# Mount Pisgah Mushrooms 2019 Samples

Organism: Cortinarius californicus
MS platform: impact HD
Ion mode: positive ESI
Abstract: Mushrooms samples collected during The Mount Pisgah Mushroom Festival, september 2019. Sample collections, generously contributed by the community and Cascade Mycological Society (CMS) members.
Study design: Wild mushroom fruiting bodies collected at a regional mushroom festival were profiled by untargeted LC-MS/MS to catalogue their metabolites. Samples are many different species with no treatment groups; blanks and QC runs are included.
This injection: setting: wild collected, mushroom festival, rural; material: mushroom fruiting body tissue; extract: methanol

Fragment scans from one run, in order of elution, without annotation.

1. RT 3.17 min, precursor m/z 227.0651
strong (>30%): 167.0396 185.0518
medium (5-30%): 140.0262 168.0428 186.0552
weak (<5%): 213.0487 227.0652 195.0361 141.0293

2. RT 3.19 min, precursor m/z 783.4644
strong (>30%): 387.1805 330.1563 783.4647 284.1856 254.1364 155.0598 197.1107
medium (5-30%): 169.1134 557.2911 227.1593 388.1837 226.1393 369.2793 344.1723 341.2093 199.1628 500.2692 424.2483 331.1590 650.4258 86.0672 426.3011 127.0624 454.2976 285.1861 233.0971 397.2748 558.2921

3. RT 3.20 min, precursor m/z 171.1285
strong (>30%): 72.0129
medium (5-30%): 89.0426 171.1294 83.0560 79.0233
weak (<5%): 128.0360 95.0600 143.0658 97.0438 81.0388 141.0508 105.0414 91.0232 115.0298 96.0386 155.0578 156.0706 131.0614 169.1067

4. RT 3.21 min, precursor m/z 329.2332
strong (>30%): 212.1837 98.0686 86.0671 159.0549
medium (5-30%): 215.1221 113.0448 213.1871 99.0719
weak (<5%): 102.0275 87.0706 311.0446 141.1158 127.0869 160.0576 69.0384 203.1219 216.1259 172.1131 141.0427 184.0777 169.1130 187.1249 329.2304 99.0543 214.1914 110.0459 272.1343 112.0863

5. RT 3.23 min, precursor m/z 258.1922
strong (>30%): 88.0102 98.0685 116.0813 144.0788
medium (5-30%): 212.1844 99.0720
weak (<5%): 86.0669 69.0386 145.0809 142.0621 117.0842 213.1865 89.0118 127.0874 182.1006 210.0363 196.0354 127.0279 184.0575 256.1752 113.0333 117.0438 146.0752 161.0753 147.0928 105.0420 216.0824 156.1192

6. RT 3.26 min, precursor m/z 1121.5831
strong (>30%): 237.1696 219.1578
medium (5-30%): 399.2304 238.1730 220.1614 201.1458 400.2335
weak (<5%): 191.1610 239.1764 161.1107 175.1280 177.1438 583.2744 163.0906

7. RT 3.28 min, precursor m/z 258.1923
strong (>30%): 88.0103
medium (5-30%): 98.0686 116.0811 144.0796 212.1836
weak (<5%): 89.0135 86.0674 99.0715 124.0144 135.0318

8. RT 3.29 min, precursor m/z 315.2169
strong (>30%): 238.1287 298.1530 170.1338 256.1402 130.0620
medium (5-30%): 84.0511 239.1326 155.0959 127.0979 201.1055 164.1216 299.1574 182.0620 281.0671 182.1344 108.0550 257.1426 270.1555 165.1299 102.0650 299.0787 269.0701 196.0422
weak (<5%): 153.0554 224.1507 210.1308 138.1049 287.0804

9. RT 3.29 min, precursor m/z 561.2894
strong (>30%): 219.1579 175.1285 201.1454 237.1705
medium (5-30%): 416.2071 365.0979 220.1619 163.0901 86.0679 217.1429 309.1667 176.1329 120.0553 215.1224 129.0780 162.0553 147.0930 145.0789 159.0954 559.2722 263.1235 161.1115 191.1620 145.0260 258.1559 133.0780 159.0688 546.2435

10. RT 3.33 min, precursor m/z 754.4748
strong (>30%): 415.2128
medium (5-30%): 284.1122 416.2161 227.1595 528.3004 199.1624 397.2014 155.0600 243.1195 754.4729 529.3035
weak (<5%): 285.1160 318.1558 86.0667 187.0531 261.1315 417.2183 623.3763 340.2499 302.1230 256.1161 228.1633 211.1266 369.2045 70.0336 398.2041 183.1299 200.1664

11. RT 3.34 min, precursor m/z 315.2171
strong (>30%): 155.0956 98.0686 295.0480 144.0787
medium (5-30%): 256.1401 156.1164 201.1050 142.0993 143.0952 238.1287 86.0672 182.1352 127.0945 87.0254 132.0779 298.1500 253.0348 116.0808 296.0507 145.0824 225.0400 257.1402 109.0753
weak (<5%): 197.0413 251.0670 99.0718 69.0384 210.1315

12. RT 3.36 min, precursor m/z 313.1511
strong (>30%): 98.0685 269.0315 155.0961 295.0483 144.0788 313.1516 142.0996 311.0451 268.0235 156.1166
medium (5-30%): 88.0105 201.1054 127.0974 132.0784 86.0670 225.0377 253.0355 99.0267 271.0488 143.0975 98.9482 158.9765 296.0531 197.0428 188.1078 283.0462 189.1049 219.0033

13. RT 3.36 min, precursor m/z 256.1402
strong (>30%): 130.0253 84.0151
medium (5-30%): 114.0292 127.0872 142.0267 109.0751
weak (<5%): 85.0175 124.0147 105.0426 88.0107 131.0282 67.0224 68.0166 210.1317 81.0386 133.0772 91.0261 107.0589 121.0761 119.0591 95.0590 159.0953 93.0401 84.0521 96.0183 79.0233 163.0889 117.0438

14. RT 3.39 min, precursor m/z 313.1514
strong (>30%): 311.0442 268.0237 313.1506 98.0687
medium (5-30%): 212.0309 144.0796 227.0553 271.0464 267.0156 155.0954 283.0467 142.0993 240.0261 184.0337 269.0300 156.1170 296.0220 311.2287 295.0478 132.0775 86.0668 127.0961 196.1147 88.0105 229.0331 294.1219 239.0196 201.1039

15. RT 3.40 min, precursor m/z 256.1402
strong (>30%): 130.0257 84.0146 114.0291
medium (5-30%): 127.0879 124.0147 182.1362 88.0095 105.0423 109.0748 93.0417 121.0779 98.9488 142.0292 98.0678 140.0102 110.0449 104.0815 131.0623 135.0568 145.0784 95.0563 106.0434 91.0257 124.9746
weak (<5%): 116.9594 85.0163 107.0594 163.0934

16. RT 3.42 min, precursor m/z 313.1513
strong (>30%): 311.0440 268.0234 293.2184 311.2294
medium (5-30%): 292.2143 212.0306 240.0255 283.0482 227.0549 138.1036 267.0149 296.0198 200.0503 269.0275 156.0559 139.1076 310.2251 139.0158 265.0351 184.0338 313.1521 294.2221 237.0389 152.1206 296.2102 270.0280 224.1291
weak (<5%): 255.0504

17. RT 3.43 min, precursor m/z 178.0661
strong (>30%): 130.0408 132.0563 117.0313 105.0426
medium (5-30%): 115.0286 91.0257 103.0272 120.0551 131.0466 133.0602
weak (<5%): 79.0248 77.0077 104.0322 105.0189 118.0348 106.0471 107.0207 116.0313 93.0426

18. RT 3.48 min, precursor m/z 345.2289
strong (>30%): 327.0402 271.0470 299.0439 144.0793
medium (5-30%): 198.1673 343.1343 176.0876 88.0102 231.1193 185.1099 328.0432 207.0741 187.0662 284.0206 98.0683 272.0508 132.0777 157.1115 300.0459
weak (<5%): 195.0735 173.1102 95.0567 110.0462 330.1957 100.0856 194.0672 222.0954 125.0724

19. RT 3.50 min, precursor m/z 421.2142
strong (>30%): 178.0664 132.0558 421.2131 120.0557 166.0652
medium (5-30%): 210.1319 231.0975 243.0980 419.2007 277.1062 123.0558 95.0575 376.2869 179.0684 141.0673 347.2614 289.1078 276.1218 249.1103 146.0743 127.0869 84.0152 133.0585 232.0789 290.1994 295.1187 215.0987 419.2442

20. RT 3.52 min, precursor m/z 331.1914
strong (>30%): 144.0578
medium (5-30%): 146.0372 188.0515 132.0567 145.0610 171.0711 118.0397
weak (<5%): 217.0800 112.0858 130.0408 170.0400 143.0498 147.0410 127.0867 189.0547 154.1009 200.1102 173.0873 156.0583 170.1337 133.0601 285.1828

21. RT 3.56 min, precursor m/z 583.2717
strong (>30%): 583.2713
medium (5-30%): 184.0537 580.3666 212.1838 581.3055 444.1966 580.3246
weak (<5%): 581.3561 196.1504 209.1117 86.0670 426.1863 120.0568 104.0796 181.1138 527.2707 110.0446 197.1474 421.2102 380.1851 411.2750 406.2993 300.1094 183.0918 153.1174 211.1652 412.2076 225.1462

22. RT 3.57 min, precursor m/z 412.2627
strong (>30%): 268.1409 286.1525
medium (5-30%): 250.1296 269.1441 220.1169 287.1562 201.1457 219.1570 232.1172 222.1331 127.0874 280.1418 412.2633 204.1216
weak (<5%): 240.1441 278.1617 166.1025 346.2281 237.1691 161.1113 109.0747 192.1187 145.0781 251.1318 410.2461 159.0953 142.1004 100.0844

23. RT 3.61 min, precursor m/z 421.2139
strong (>30%): 421.2138
medium (5-30%): 136.0522 259.1526 148.0533 419.1982
weak (<5%): 307.1545 262.1654 260.1551 351.0388 376.2203 369.0506 144.0802 208.1158 187.1282 156.0544 233.1478 203.1627 86.0672 109.0742 263.1718 290.1976 228.1783 120.0565 247.0789 116.0456 98.0702 419.2825 130.0415

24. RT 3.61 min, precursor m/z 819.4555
strong (>30%): 421.2141
medium (5-30%): 422.2150 819.4460 423.2339 817.4599 301.0587 816.3904 816.4532 435.2000 359.0651 86.0660 421.2697 419.2083 477.2482 311.0433 297.0258 307.1603 497.2657 156.0554 237.1678 420.2298 816.2822 817.3435 277.2030 263.1242 356.1802 116.0431 462.2791

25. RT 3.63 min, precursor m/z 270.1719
strong (>30%): 270.1720 226.1428 168.0604
medium (5-30%): 212.0901 243.0612 195.0365 225.0495 227.1464 169.0632 167.0401
weak (<5%): 213.0948 185.0519 182.0762 244.0644 252.1613 226.0533 170.0755 181.0561 140.0262 156.0593 213.0487 229.0449 155.0387 196.0398 136.0383 211.0339 186.0562 197.0511

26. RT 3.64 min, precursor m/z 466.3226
strong (>30%): 466.3229 170.0718 464.3064
medium (5-30%): 168.0562 126.0778 284.1518 95.0321 463.2834 422.3323
weak (<5%): 171.0751 109.0496 391.2882 83.0561 96.0396 235.2006 111.0537 420.3160 157.0637 291.2311 392.2926 421.3035 446.2894 169.0601 97.0471 124.0604 423.3335 125.0466 123.0659

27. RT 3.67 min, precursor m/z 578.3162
strong (>30%): 219.1579 237.1692 201.1455
medium (5-30%): 238.1729 220.1611 347.0862 575.3391 145.0787 576.3334 163.0912 578.3092 175.1269 236.1329 156.0547 191.1601 109.0379 202.1496 120.0560 110.0445 311.0444 557.3336 452.3048 148.0383 161.1117 510.3357 121.0753 135.0930 244.1375

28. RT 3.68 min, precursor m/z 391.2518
strong (>30%): 198.1671 132.0563 178.0664 84.0512 268.1405
medium (5-30%): 72.0492 277.1414 236.1603 199.1710 133.0594 120.0554 179.0709 203.1367 127.0865 231.0145
weak (<5%): 166.0651 182.0613 150.0681 250.1318 391.2513 194.0627 348.2106 282.1702 182.1336 269.1465 130.0402 231.1344 334.2262

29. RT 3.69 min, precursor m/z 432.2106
strong (>30%): 432.2113 284.1521
medium (5-30%): 217.0804 144.0578 272.1358 198.1670 226.1272 103.0268 194.0987 285.1552 131.0246 107.0219 84.0514 414.2005
weak (<5%): 266.1413 208.1152 163.0184 188.0518 316.1532 254.1238 258.1184 72.0496 171.0714 393.2379 218.0833 212.1107 259.0466 118.0612

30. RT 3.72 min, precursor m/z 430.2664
strong (>30%): 427.2177 428.2212
medium (5-30%): 297.1489 144.0571 217.0809 198.1672 415.2530 95.0573 226.1282 298.1534 123.0557 141.0681 257.1719 256.1388 397.2615 409.2079 84.0513 212.1114 155.0844
weak (<5%): 173.0962 384.2574 163.0175 238.1643 353.1431 72.0489 261.1453 364.2405 188.0526

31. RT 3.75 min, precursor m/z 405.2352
strong (>30%): 159.0627
medium (5-30%): 149.0522 275.1644 187.0967 160.0658 387.2260 95.0586 220.1625 142.0632 127.0868 110.0438 132.0559 212.1840 120.0243 204.1250 146.0790 231.1313 250.1320 221.1637
weak (<5%): 120.0567 132.0227 338.1870 86.0680 292.1805 161.0600 403.2638 190.1019 258.1620

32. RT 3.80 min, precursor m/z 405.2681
strong (>30%): 132.0566 120.0555
medium (5-30%): 246.1703 98.0687 291.1580 212.1838 144.0789 133.0602 86.0671 121.0582 217.1536 245.1501 130.0409 178.0666
weak (<5%): 247.1738 369.0510 134.0721 405.2719 279.1576 292.1619 343.0336 189.0825 213.1869 105.0423 116.0816 117.0318 375.2536 99.0713

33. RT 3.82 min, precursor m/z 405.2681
strong (>30%): 132.0565 120.0550
medium (5-30%): 246.1704 291.1580 121.0589 313.1219 133.0597 144.0788 405.2708 130.0407 98.0684 217.1541 247.1742 325.1205 292.1638 343.1353
weak (<5%): 403.2130 245.1491 103.0260 86.0682 279.1582 134.0722 212.1850 88.0108 361.1453 343.0618 389.1354 105.0417

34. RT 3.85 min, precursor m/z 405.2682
strong (>30%): 120.0555 132.0566
medium (5-30%): 246.1705 291.1583 133.0599 121.0590 144.0787 405.2678 136.0373 130.0403 217.1533 88.0097
weak (<5%): 98.0690 403.2365 247.1741 296.1393 403.1819 86.0670 273.1730 279.1581 105.0428 134.0750 147.0919 245.1516 292.1643 175.0932 290.1614 308.2105

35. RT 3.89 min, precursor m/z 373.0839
strong (>30%): 325.0602 353.0562 311.0441
medium (5-30%): 297.0643 326.0636 354.0603 312.0481 337.0606 309.0652 283.0468 327.0716
weak (<5%): 310.0353 255.0508 285.0635 355.0617 298.0691 307.0482 338.0659 227.0540 313.0500 335.0437 284.0523 279.0536 310.0679 282.0402 269.0659 243.0496 212.1837

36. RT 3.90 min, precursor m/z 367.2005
strong (>30%): 325.0604 353.0563 311.0440
medium (5-30%): 297.0638 132.0775 197.1108
weak (<5%): 283.0487 243.1181 255.0499 347.0423 310.0350 210.1320 307.0497 86.0676 367.2031 144.0784 365.2712 326.0608 227.0519 207.0954 365.0980 269.0676 84.0148 312.0448 243.0517 279.0530 282.0385 354.0645

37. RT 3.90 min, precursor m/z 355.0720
strong (>30%): 311.0437 325.0606 353.0562 186.1659
medium (5-30%): 297.0638 283.0471 83.0561 255.0514 326.0644 312.0467 335.0457 227.0545 310.0356 282.0404 115.0848 307.0490 224.1118
weak (<5%): 108.0176 306.1952 339.0403 309.0625 251.0560 279.0550 269.0675 298.0680 178.1028 243.0503 337.0631

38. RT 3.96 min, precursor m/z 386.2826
strong (>30%): 214.1630 168.1538
medium (5-30%): 366.2191 215.1660 384.2303 169.1571 367.2245 228.1442 212.1101
weak (<5%): 210.1317 225.0995 320.2097 154.1370 348.2074 83.0556 110.0469 270.1262 95.0586 135.0921 216.1679 86.0675 121.0783 351.1774 159.0970 120.0557 157.0607 119.0607 194.0977

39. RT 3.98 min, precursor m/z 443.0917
strong (>30%): 311.0437
medium (5-30%): 312.0474 173.0757 86.0670 141.0677 95.0576 123.0549 271.1883 441.2760 132.0784 173.0948 288.1325 187.0938 155.0857 411.2784
weak (<5%): 158.0961 252.1809 144.0581 112.0861 330.2154 171.0644 265.1444 440.2603 119.0605 121.0745 227.0558 159.0796 213.1088

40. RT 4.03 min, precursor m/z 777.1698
strong (>30%): 371.0680 353.0568
medium (5-30%): 372.0714 354.0602 369.0524
weak (<5%): 355.0621 373.0738 325.0602 389.0787 387.0631 370.0557

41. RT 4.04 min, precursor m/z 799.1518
strong (>30%): 411.0623 409.0468
medium (5-30%): 412.0659 410.0497 393.0512 371.0674 353.0571
weak (<5%): 413.0681 372.0722 354.0610 429.0708 365.0534 394.0554 391.0369 427.0573 373.0729 355.0630

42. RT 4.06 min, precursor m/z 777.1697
strong (>30%): 369.0521 353.0565 371.0676
medium (5-30%): 370.0558 341.0557 354.0598 372.0704 359.0677 387.0648 327.0393 342.0589
weak (<5%): 421.2148 373.0742 388.0681 775.4507 417.0450 774.4802 360.0666 774.4303 325.0624 355.0635 389.0782 291.1812 351.2043 446.2507 498.3734 423.2848 436.2247

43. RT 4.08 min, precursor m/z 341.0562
strong (>30%): 285.0630 313.0600 298.0363
medium (5-30%): 341.0562 242.0425 257.0674 270.0384 286.0663 314.0618 217.0326 295.0494
weak (<5%): 273.0274 271.0453 214.0470 299.0408 243.0464 229.0692 169.1485 258.0707 213.0379 269.0315 323.0441 339.2922 177.0719 267.0513 241.0348 165.0345 287.0695

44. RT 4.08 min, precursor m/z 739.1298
strong (>30%): 381.0500 363.0404
medium (5-30%): 341.0568 382.0533 351.2066 383.2334 364.0408 353.2195 379.2004
weak (<5%): 737.4565 383.0559 349.1926 352.2092 342.0602 736.4717 359.0685 737.3531 399.0637 408.2236 381.1568 395.1891 411.2231 354.2204 409.2125 400.0639 360.0690 365.0451 379.1440

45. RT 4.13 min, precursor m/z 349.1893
strong (>30%): 249.0947 349.1892
medium (5-30%): 304.2150 347.2684 250.0983 346.2643
weak (<5%): 220.1170 331.1786 333.0802 190.1401 347.1734 330.2354 305.2206 286.2030 333.1611 251.0998 173.1123 231.0837 258.2066 105.0424 109.0744 192.1198 132.0573 321.1924 332.1801 118.0390

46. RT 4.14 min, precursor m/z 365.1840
strong (>30%): 219.0828 277.0925
medium (5-30%): 191.0855 331.1793 249.0943 207.0810 363.2041 247.0781 70.0338 135.0551 365.1884 220.0895 278.0958 351.0758 363.2613 347.1756 348.2082 305.1240 109.0742 250.1309 322.0356 149.1090 208.0842 313.1663 147.0224 323.0770 86.0642 303.1803

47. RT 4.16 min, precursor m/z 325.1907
strong (>30%): 311.0442
medium (5-30%): 227.0543 193.1037 283.0482 109.0017
weak (<5%): 123.0188 255.0508 177.1078 199.0573 107.0223 110.0091 194.1069 268.0240 95.0213 137.0724 119.0600 109.0385 105.0424 240.0276 131.0610 235.1169 121.0395 81.0395 135.0204 168.0354 91.0250 137.0367 135.0569

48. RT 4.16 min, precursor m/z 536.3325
strong (>30%): 184.0539
medium (5-30%): 518.3217 104.0799 185.0570 519.3260
weak (<5%): 124.9750 500.3108 86.0673 258.0956 105.0834 186.0580 520.3287 351.2443 501.3127

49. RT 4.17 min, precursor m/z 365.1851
strong (>30%): 363.2057 331.1776
medium (5-30%): 351.0764 219.0818 277.0919 332.1837 191.0876 323.0820 311.0441
weak (<5%): 109.0730 149.0752 313.1667 279.1811 339.0230 348.2081 125.0713 151.0883 107.0585 345.1936 261.1708 250.1294 152.0481 95.0226 209.1001 320.2122 81.0397 70.0339 121.0769

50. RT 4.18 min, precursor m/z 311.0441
strong (>30%): 311.0440 227.0542
medium (5-30%): 283.0479 255.0513 199.0568 245.1748 228.0581 240.0272 184.0324 212.0300 168.0365 268.0233
weak (<5%): 194.0180 171.0600 175.0915 284.0506 133.0777 105.0426 119.0603 156.0354 151.0892 109.0021 209.0432 165.0702 195.0250 167.0287 140.0373 107.0221

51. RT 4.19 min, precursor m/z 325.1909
strong (>30%): 311.0441
medium (5-30%): 227.0544 283.0476 193.1037
weak (<5%): 255.0516 109.0020 123.0190 136.0881 199.0576 268.0226 240.0273 110.0089 95.0209 177.1073 164.0857 137.0724 168.0366 107.0223 235.1174 105.0428 91.0257 184.0322 194.1067 109.0380
